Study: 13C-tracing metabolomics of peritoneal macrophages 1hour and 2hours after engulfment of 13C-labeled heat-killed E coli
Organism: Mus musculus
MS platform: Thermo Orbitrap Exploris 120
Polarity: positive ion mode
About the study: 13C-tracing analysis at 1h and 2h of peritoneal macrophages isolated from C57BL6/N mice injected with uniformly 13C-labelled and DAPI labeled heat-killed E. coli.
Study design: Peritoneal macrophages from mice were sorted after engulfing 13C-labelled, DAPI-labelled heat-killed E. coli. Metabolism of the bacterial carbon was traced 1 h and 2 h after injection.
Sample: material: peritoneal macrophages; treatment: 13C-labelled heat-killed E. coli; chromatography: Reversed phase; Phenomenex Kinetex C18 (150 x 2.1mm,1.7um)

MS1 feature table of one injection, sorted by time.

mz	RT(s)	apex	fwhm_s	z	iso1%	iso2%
289.157	225	4.6e5	4	-	-	-
494.812	225	4.5e5	2	-	-	-
484.268	225	4.4e5	4	2	64	-
318.793	225	4.3e5	2	-	-	-
70.013	225	4.1e5	2	-	-	-
79.997	225	3.6e5	1	-	-	-
83.038	225	3.5e5	2	-	-	-
129.959	225	3.5e5	3	-	-	-
289.927	225	3.4e5	2	-	-	-
407.346	225	3.3e5	2	-	-	-
481.723	225	3.2e5	2	-	-	-
69.495	225	3.1e5	2	-	-	-
364.798	225	2.8e5	8	-	-	-
271.894	225	2.8e5	4	-	-	-
137.000	225	2.6e5	4	-	-	-
398.340	225	2.5e5	2	-	-	-
98.961	225	2.4e5	2	-	-	-
130.035	225	2.3e5	4	-	-	-
244.867	225	2.2e5	2	-	-	-
483.761	225	2.0e5	2	-	-	-
361.819	225	2.0e5	3	-	-	-
245.956	225	2.0e5	2	-	-	-
100.014	226	1.0e6	2	-	-	-
112.528	226	9.7e5	3	-	-	-
119.029	226	7.4e5	2	-	-	-
139.041	226	7.1e5	2	-	-	-
92.504	226	6.6e5	2	-	-	-
69.994	226	5.6e5	2	-	-	-
113.518	226	5.4e5	4	-	-	-
288.889	226	5.4e5	4	-	-	-
177.981	226	5.3e5	4	-	-	-
163.491	226	5.1e5	4	-	-	-
98.015	226	4.9e5	4	-	-	-
107.518	226	4.5e5	5	-	-	-
92.005	226	3.9e5	1	-	-	-
91.006	226	3.6e5	2	-	-	-
120.526	226	3.5e5	2	-	-	-
101.010	226	3.4e5	3	-	-	-
433.307	226	2.9e5	2	-	-	-
134.530	226	2.0e5	3	-	-	-
425.774	226	1.9e5	3	-	-	-
329.919	226	9.9e5	4	-	-	-
108.023	226	8.1e5	6	-	-	-
313.929	226	7.2e5	4	-	-	-
91.009	226	7.0e5	3	-	-	-
143.997	226	5.4e5	3	-	-	-
125.964	226	4.8e5	8	-	-	-
408.272	226	3.9e5	2	-	-	-
202.016	226	2.8e5	6	-	-	-
345.931	226	2.7e5	3	-	-	-
89.003	226	2.7e5	3	-	-	-
485.269	226	2.4e5	3	-	-	-
270.413	226	2.2e5	2	-	-	-
178.991	226	1.2e6	5	-	-	-
206.020	226	1.0e6	4	-	-	-
142.959	226	9.1e5	8	-	-	-
117.960	226	8.6e5	4	-	-	-
213.946	226	7.7e5	3	-	-	-
122.964	226	6.8e5	4	-	-	-
82.022	226	4.0e5	4	-	-	-
234.459	226	3.9e5	5	-	-	-
140.981	226	3.5e5	5	-	-	-
196.994	226	3.0e5	8	-	-	-
357.824	226	2.9e5	5	-	-	-
326.937	226	2.5e5	2	-	-	-
118.017	226	1.9e5	2	-	-	-
158.986	227	1.0e6	6	-	-	-
97.969	227	8.3e5	4	-	-	-
181.996	227	6.0e5	2	-	-	-
155.987	227	5.7e5	11	-	-	-
137.987	227	5.1e5	9	-	-	-
211.010	227	5.0e5	3	-	-	-
161.995	227	4.5e5	4	-	-	-
179.986	227	4.2e5	4	-	-	-
181.993	227	3.7e5	8	-	-	-
433.799	227	3.4e5	3	-	-	-
206.018	227	2.9e5	5	-	-	-
146.961	227	2.9e5	2	-	-	-
168.999	227	2.6e5	10	-	-	-
174.988	227	2.3e5	1	-	-	-
482.361	227	2.0e5	2	-	-	-
400.845	227	1.6e5	5	-	-	-
90.005	227	1.2e6	9	-	-	-
114.967	227	1.0e6	11	-	-	-
119.029	227	6.6e5	2	-	-	-
272.914	227	5.4e5	2	-	-	-
125.530	227	4.2e5	8	-	-	-
117.024	227	4.1e5	2	-	-	-
227.944	227	4.0e5	5	-	-	-
161.494	227	3.9e5	4	-	-	-
131.023	227	3.8e5	3	-	-	-
277.860	227	3.5e5	12	-	-	-
142.967	227	3.2e5	2	-	-	-
247.468	227	2.7e5	3	-	-	-
287.884	227	2.6e5	5	-	-	-
114.022	227	2.3e5	3	-	-	-
174.957	227	2.1e5	4	-	-	-
180.022	227	1.8e5	4	-	-	-
131.035	227	1.3e6	7	-	-	-
140.951	227	1.2e6	4	-	-	-
191.001	227	4.4e5	2	-	-	-
290.913	227	3.9e5	3	-	-	-
193.504	227	3.8e5	2	-	-	-
167.982	227	2.9e5	2	-	-	-
154.475	227	2.8e5	4	-	-	-
222.033	227	2.3e5	2	-	-	-
237.020	227	1.5e5	2	-	-	-
126.972	227	1.3e6	10	-	-	-
77.001	227	3.5e5	3	-	-	-
150.996	227	2.7e5	6	-	-	-
69.495	227	2.6e5	1	-	-	-
193.006	227	2.5e5	2	-	-	-
133.975	227	2.3e5	3	-	-	-
170.981	227	2.2e5	2	-	-	-
165.983	228	1.3e6	5	-	-	-
200.996	228	1.3e6	15	-	-	-
84.081	228	8.5e5	5	-	-	-
486.961	228	7.2e5	4	-	-	-
197.037	228	6.2e5	7	-	-	-
98.016	228	5.9e5	3	-	-	-
119.514	228	4.8e5	4	-	-	-
149.988	228	4.8e5	2	-	-	-
115.979	228	3.0e5	6	-	-	-
148.977	228	3.0e5	4	-	-	-
166.954	228	2.5e5	4	-	-	-
174.021	228	2.2e5	3	-	-	-
183.022	228	2.0e5	4	-	-	-
141.952	228	1.8e5	2	-	-	-
346.009	228	1.3e6	4	-	-	-
186.956	228	1.2e6	4	-	-	-
154.996	228	5.3e5	2	-	-	-
99.515	228	3.5e5	5	-	-	-
133.033	228	3.4e5	5	-	-	-
213.983	228	3.3e5	7	-	-	-
125.536	228	2.3e5	5	-	-	-
102.509	228	2.3e5	2	-	-	-
524.371	228	4.4e5	5	-	-	-
131.930	228	3.2e5	11	-	-	-
117.026	228	2.0e5	3	-	-	-
404.236	228	2.0e5	1	-	-	-
139.018	228	1.8e5	2	-	-	-
157.988	228	1.3e5	2	-	-	-
499.993	228	3.0e5	3	-	-	-
442.971	228	1.8e5	3	-	-	-
173.960	228	1.7e5	2	-	-	-
481.982	229	1.1e6	3	-	-	-
182.980	229	7.6e5	4	-	-	-
117.530	229	5.1e5	9	-	-	-
105.016	229	5.0e5	4	-	-	-
153.998	229	3.2e5	3	-	-	-
199.975	229	2.8e5	2	-	-	-
172.991	229	2.8e5	4	-	-	-
112.021	229	2.7e5	3	-	-	-
120.037	229	2.4e5	7	-	-	-
177.981	229	2.3e5	4	-	-	-
154.979	229	2.2e5	1	-	-	-
174.953	229	1.0e6	4	-	-	-
310.162	229	6.3e5	2	-	-	-
96.961	229	3.2e5	5	-	-	-
166.991	229	3.0e5	4	-	-	-
318.887	229	1.2e6	9	-	-	-
129.536	229	7.7e5	6	-	-	-
172.006	229	7.1e5	14	-	-	-
89.011	229	4.5e5	7	-	-	-
155.974	229	3.6e5	12	-	-	-
320.884	229	3.6e5	5	-	-	-
119.025	229	3.4e5	12	-	-	-
131.032	229	3.2e5	9	-	-	-
170.961	229	2.4e5	4	-	-	-
355.876	229	2.1e5	5	-	-	-
119.029	230	7.4e5	4	-	-	-
316.891	230	1.7e5	3	-	-	-
98.016	230	6.0e5	2	-	-	-
107.020	230	5.7e5	8	-	-	-
143.959	230	3.4e5	2	-	-	-
161.970	230	3.3e5	3	-	-	-
69.495	230	3.0e5	4	-	-	-
250.973	230	2.4e5	1	-	-	-
249.939	230	1.7e5	5	-	-	-
112.967	230	1.5e5	2	-	-	-
129.979	230	4.1e5	11	-	-	-
154.986	230	3.7e5	2	-	-	-
182.993	230	2.2e5	5	-	-	-
428.955	230	1.9e5	5	-	-	-
282.910	230	9.1e5	5	-	-	-
396.903	230	6.1e5	8	-	-	-
131.023	230	3.1e5	5	-	-	-
138.480	230	2.3e5	1	-	-	-
159.965	230	1.4e5	2	-	-	-
318.792	231	2.6e5	6	-	-	-
109.524	231	1.2e6	1	-	-	-
158.003	231	8.3e5	31	-	-	-
143.959	231	4.2e5	4	-	-	-
206.020	231	3.2e5	2	-	-	-
179.986	231	2.2e5	2	-	-	-
117.025	231	2.2e5	3	-	-	-
154.486	231	2.1e5	4	-	-	-
247.943	231	2.6e5	8	-	-	-
105.520	232	4.3e5	11	-	-	-
99.515	232	2.4e5	2	-	-	-
174.021	232	2.3e5	7	-	-	-
167.986	232	2.2e5	3	-	-	-
157.006	232	2.0e5	3	-	-	-
150.128	232	2.0e5	7	-	-	-
154.994	232	4.6e5	5	-	-	-
782.780	232	2.1e5	2	-	-	-
78.500	232	1.9e5	3	-	-	-
89.003	232	1.7e5	2	-	-	-
141.962	232	1.7e5	2	-	-	-
316.891	232	1.4e5	2	-	-	-
109.524	233	9.3e5	1	-	-	-
131.035	233	5.9e5	4	-	-	-
154.996	233	3.1e5	3	-	-	-
94.546	233	2.3e5	2	-	-	-
98.015	233	4.1e5	5	-	-	-
72.937	233	3.3e5	9	-	-	-
405.824	233	1.8e5	3	-	-	-
94.546	233	1.4e5	9	-	-	-
259.894	233	3.0e5	9	-	-	-
300.921	233	2.4e5	9	-	-	-
133.033	233	1.9e5	2	-	-	-
91.009	233	1.7e5	8	-	-	-
109.524	233	1.1e6	1	-	-	-
119.528	233	2.7e5	9	-	-	-
95.044	233	2.1e5	8	-	-	-
132.978	233	1.8e5	7	-	-	-
69.495	233	1.3e5	2	-	-	-
203.081	234	5.2e5	14	-	-	-
183.021	234	1.8e5	3	-	-	-
154.986	234	3.4e5	5	-	-	-
241.884	234	2.3e5	7	-	-	-
199.029	234	2.2e5	12	-	-	-
173.001	234	1.5e5	3	-	-	-
73.532	234	4.0e5	6	-	-	-
191.001	234	2.3e5	3	-	-	-
108.518	234	2.1e5	8	-	-	-
100.932	234	1.6e5	2	-	-	-
157.989	234	1.6e5	12	-	-	-
160.984	234	1.5e5	2	-	-	-
173.030	234	1.4e5	9	-	-	-
156.994	234	1.1e5	2	-	-	-
143.959	234	3.3e5	3	-	-	-
137.038	234	1.8e5	6	-	-	-
177.980	234	1.7e5	6	-	-	-
114.961	234	1.3e5	7	-	-	-
295.871	235	2.9e5	13	-	-	-
160.973	235	2.6e5	8	-	-	-
170.961	235	1.9e5	2	-	-	-
153.998	235	1.5e5	3	-	-	-
355.876	235	1.5e5	7	-	-	-
110.018	235	1.2e6	4	-	-	-
182.981	235	2.8e5	5	-	-	-
139.018	235	1.4e5	6	-	-	-
221.994	235	1.1e5	2	-	-	-
119.029	235	6.2e5	2	-	-	-
176.013	235	2.1e5	2	-	-	-
313.929	235	1.1e5	5	-	-	-
69.494	235	8.9e4	2	-	-	-
312.943	235	1.7e5	2	-	-	-
96.515	235	1.4e5	3	-	-	-
109.522	236	4.3e5	2	-	-	-
101.012	236	1.7e5	3	-	-	-
195.102	236	1.0e5	3	-	-	-
143.981	236	9.6e4	7	-	-	-
194.458	236	1.8e5	1	-	-	-
83.536	236	1.0e5	4	-	-	-
148.472	237	2.1e5	2	-	-	-
193.504	237	2.1e5	4	-	-	-
133.975	237	1.9e5	9	-	-	-
113.518	237	1.7e5	4	-	-	-
125.536	237	1.6e5	5	-	-	-
184.989	237	1.6e5	8	-	-	-
120.037	237	1.5e5	1	-	-	-
142.967	237	1.4e5	7	-	-	-
162.998	237	9.7e4	2	-	-	-
710.078	237	2.5e5	5	-	-	-
143.997	237	1.9e5	4	-	-	-
180.460	237	1.6e5	6	-	-	-
78.500	237	1.4e5	4	-	-	-
173.985	237	9.3e4	3	-	-	-
187.984	237	7.3e4	2	-	-	-
148.472	237	1.8e5	6	-	-	-
172.996	237	1.0e5	2	-	-	-
109.524	237	7.7e5	3	-	-	-
70.013	237	2.3e5	8	-	-	-
167.982	237	1.6e5	13	-	-	-
231.952	237	1.4e5	4	-	-	-
167.986	237	1.3e5	4	-	-	-
160.984	237	1.2e5	2	-	-	-
142.956	237	8.5e4	2	-	-	-
156.976	238	5.7e5	12	-	-	-
168.484	238	5.0e5	7	-	-	-
404.816	238	4.0e5	11	-	-	-
133.927	238	9.6e4	7	-	-	-
166.954	238	8.6e4	5	-	-	-
114.972	238	1.6e5	3	-	-	-
153.011	238	1.3e5	4	-	-	-
161.970	238	1.2e5	12	-	-	-
296.860	238	1.2e5	6	-	-	-
248.902	238	9.6e4	7	-	-	-
121.966	238	8.5e4	4	-	-	-
116.524	238	8.1e5	2	-	-	-
131.035	238	3.3e5	2	-	-	-
97.969	238	2.6e5	6	-	-	-
329.919	238	2.4e5	4	-	-	-
163.984	238	1.4e5	5	-	-	-
224.992	238	1.4e5	5	-	-	-
127.967	238	1.4e5	11	-	-	-
163.491	238	1.2e5	2	-	-	-
202.011	238	1.2e5	4	-	-	-
69.495	238	1.1e5	5	-	-	-
119.957	238	9.1e4	8	-	-	-
146.973	238	2.4e5	4	-	-	-
91.028	238	2.3e5	2	-	-	-
182.989	238	2.1e5	2	-	-	-
154.995	238	1.7e5	3	-	-	-
201.991	238	1.6e5	5	-	-	-
194.458	238	1.5e5	4	-	-	-
184.001	238	1.5e5	5	-	-	-
78.500	238	1.4e5	3	-	-	-
126.956	238	1.2e5	7	-	-	-
69.994	238	1.1e5	6	-	-	-
481.725	238	1.1e5	6	-	-	-
161.494	238	1.1e5	4	-	-	-
156.994	238	8.9e4	6	-	-	-
199.001	238	6.3e4	6	-	-	-
145.930	239	8.9e4	6	-	-	-
154.994	239	2.1e5	4	-	-	-
190.993	239	1.2e5	14	-	-	-
113.518	239	1.0e5	3	-	-	-
174.957	239	8.7e4	8	-	-	-
299.913	239	7.8e5	10	-	-	-
136.463	239	1.3e5	7	-	-	-
89.002	239	1.3e5	5	-	-	-
211.438	239	1.3e5	4	-	-	-
402.821	239	1.0e5	6	-	-	-
170.469	240	2.2e5	8	-	-	-
275.889	240	2.2e5	11	-	-	-
174.977	240	1.8e5	9	-	-	-
449.814	240	1.7e5	9	-	-	-
138.495	240	1.6e5	7	-	-	-
191.968	240	1.5e5	3	-	-	-
172.996	240	1.3e5	4	-	-	-
82.022	240	1.2e5	4	-	-	-
96.011	240	9.5e4	4	-	-	-
204.967	240	7.2e5	17	-	-	-
143.959	240	2.0e5	4	-	-	-
72.937	240	1.8e5	5	-	-	-
381.800	240	1.2e5	7	-	-	-
225.987	240	9.3e4	9	-	-	-
323.866	240	6.9e4	3	-	-	-
305.894	240	6.1e4	12	-	-	-
227.983	240	8.6e5	11	-	-	-
184.961	240	3.5e5	13	-	-	-
131.035	240	2.0e5	1	-	-	-
190.003	240	1.5e5	16	-	-	-
154.979	240	1.2e5	3	-	-	-
145.985	240	9.3e4	3	-	-	-
201.974	240	7.6e4	4	-	-	-
88.004	240	6.7e4	2	-	-	-
187.960	240	2.5e5	14	-	-	-
123.040	240	1.2e5	8	-	-	-
308.888	240	1.1e5	4	-	-	-
494.812	240	8.7e4	7	-	-	-
140.962	240	6.7e4	2	-	-	-
102.533	240	6.0e4	5	-	-	-
109.524	241	5.9e5	7	-	-	-
99.516	241	1.4e5	3	-	-	-
121.023	241	9.6e4	3	-	-	-
78.500	241	8.3e4	5	-	-	-
276.897	241	9.2e5	23	-	-	-
159.965	241	5.0e5	17	-	-	-
294.863	241	3.1e5	16	-	-	-
302.896	241	2.2e5	13	-	-	-
169.998	241	1.9e5	13	-	-	-
363.790	241	1.9e5	6	-	-	-
135.970	241	8.8e4	10	-	-	-
271.894	241	8.1e4	4	-	-	-
94.547	241	7.8e4	8	-	-	-
69.495	241	7.7e4	3	-	-	-
147.971	241	1.3e6	9	-	-	-
114.972	241	2.1e5	5	-	-	-
154.475	241	1.2e5	6	-	-	-
329.160	241	1.1e5	6	-	-	-
92.006	241	8.7e4	2	-	-	-
177.973	241	8.5e4	7	-	-	-
188.960	241	7.2e4	4	-	-	-
149.956	241	4.5e5	9	-	-	-
242.035	241	4.0e5	12	-	-	-
182.990	241	1.6e5	9	-	-	-
83.038	241	1.3e5	8	-	-	-
172.996	242	1.9e5	4	-	-	-
96.961	242	1.8e5	4	-	-	-
306.892	242	1.7e5	15	-	-	-
274.901	242	1.4e5	16	-	-	-
250.973	242	8.5e4	6	-	-	-
155.978	242	8.4e4	4	-	-	-
172.977	242	1.0e6	15	-	-	-
156.966	242	8.7e5	16	-	-	-
117.935	242	2.1e5	4	-	-	-
